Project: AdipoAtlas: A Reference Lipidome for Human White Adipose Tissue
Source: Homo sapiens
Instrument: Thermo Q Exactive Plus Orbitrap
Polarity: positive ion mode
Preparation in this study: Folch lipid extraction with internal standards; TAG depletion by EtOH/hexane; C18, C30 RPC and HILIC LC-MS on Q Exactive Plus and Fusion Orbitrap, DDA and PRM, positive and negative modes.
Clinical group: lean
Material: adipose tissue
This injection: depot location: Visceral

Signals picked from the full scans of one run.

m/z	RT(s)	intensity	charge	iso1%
656.631	1305	3.2e6	1	45
102.092	1305	2.3e6	-	-
647.558	1305	1.4e6	1	52
164.013	1306	9.6e5	-	-
103.956	1306	7.9e5	-	-
145.017	1306	7.9e5	-	-
144.982	1307	5.6e6	-	-
159.011	1307	2.6e6	-	-
279.159	1308	1.2e6	-	-
141.000	1308	5.4e6	-	-
226.951	1308	3.0e6	-	-
159.030	1308	1.2e6	1	9
118.065	1309	2.0e6	-	-
171.149	1309	9.9e5	-	-
1055.297	1309	6.0e5	1	80
102.092	1310	2.9e6	-	-
121.123	1310	1.6e6	-	-
159.011	1311	2.8e6	-	-
817.713	1312	5.7e5	-	-
223.096	1313	1.8e6	-	-
114.092	1313	1.7e6	-	-
144.982	1314	5.6e6	-	-
141.000	1314	5.1e6	-	-
146.980	1314	2.5e6	-	-
214.095	1314	1.5e6	-	-
159.011	1315	2.6e6	-	-
118.065	1315	1.9e6	-	-
102.092	1316	2.4e6	-	-
895.736	1316	8.8e5	1	58
817.714	1316	6.4e5	1	64
1077.805	1316	5.9e5	1	68
829.715	1316	1.2e6	1	49
214.085	1317	1.8e6	-	-
149.023	1317	2.8e6	-	-
962.763	1318	1.3e6	1	66
828.692	1318	8.9e5	1	25
940.781	1318	7.9e5	1	72
118.065	1319	2.0e6	-	-
214.085	1319	1.8e6	-	-
650.644	1320	2.4e6	1	48
403.357	1320	1.7e6	1	29
827.688	1320	1.3e6	-	-
125.986	1320	1.1e6	-	-
159.011	1321	2.8e6	-	-
632.634	1321	7.4e5	1	42
672.626	1322	4.3e6	1	47
149.023	1322	2.8e6	-	-
223.096	1322	1.8e6	-	-
688.600	1322	6.0e5	1	39
158.154	1323	1.0e6	-	-
159.011	1323	2.9e6	-	-
114.092	1324	1.9e6	-	-
721.577	1324	2.5e6	1	50
699.595	1324	2.5e6	1	43
144.982	1325	5.1e6	-	-
141.000	1325	5.4e6	-	-
737.572	1327	6.1e5	1	52
212.074	1328	2.6e6	-	-
160.023	1328	9.5e5	-	-
226.951	1329	3.6e6	-	-
591.496	1330	8.8e5	1	40
252.046	1331	6.8e5	-	-
362.926	1331	8.7e5	-	-
220.935	1331	6.1e5	-	-
284.295	1332	6.0e5	-	-
226.951	1333	3.9e6	-	-
214.084	1333	2.1e6	-	-
160.023	1333	7.8e5	-	-
288.922	1333	9.7e5	-	-
897.752	1334	1.2e6	-	-
149.023	1335	2.9e6	1	11
141.000	1336	5.5e6	-	-
158.964	1336	9.2e5	-	-
118.065	1336	2.0e6	-	-
145.017	1336	7.2e5	-	-
177.055	1337	3.5e6	-	-
102.092	1337	3.1e6	-	-
898.755	1337	7.5e5	1	32
976.778	1338	1.6e6	1	59
871.736	1338	5.8e5	-	-
149.023	1338	2.8e6	-	-
114.092	1339	1.7e6	-	-
214.084	1340	2.0e6	-	-
223.096	1340	1.8e6	-	-
141.000	1341	5.4e6	-	-
214.095	1341	1.5e6	-	-
954.796	1341	1.2e6	1	58
1129.316	1342	5.8e5	1	101
144.982	1342	4.8e6	-	-
664.660	1344	5.4e6	1	45
646.649	1344	1.5e6	1	53
738.660	1344	1.5e6	1	41
743.616	1344	1.2e6	1	53
702.616	1344	9.0e5	1	52
712.645	1344	8.3e5	1	46
717.600	1344	7.1e5	1	46
158.154	1345	9.5e5	-	-
149.023	1347	3.0e6	-	-
158.964	1348	9.8e5	-	-
141.000	1348	5.1e6	-	-
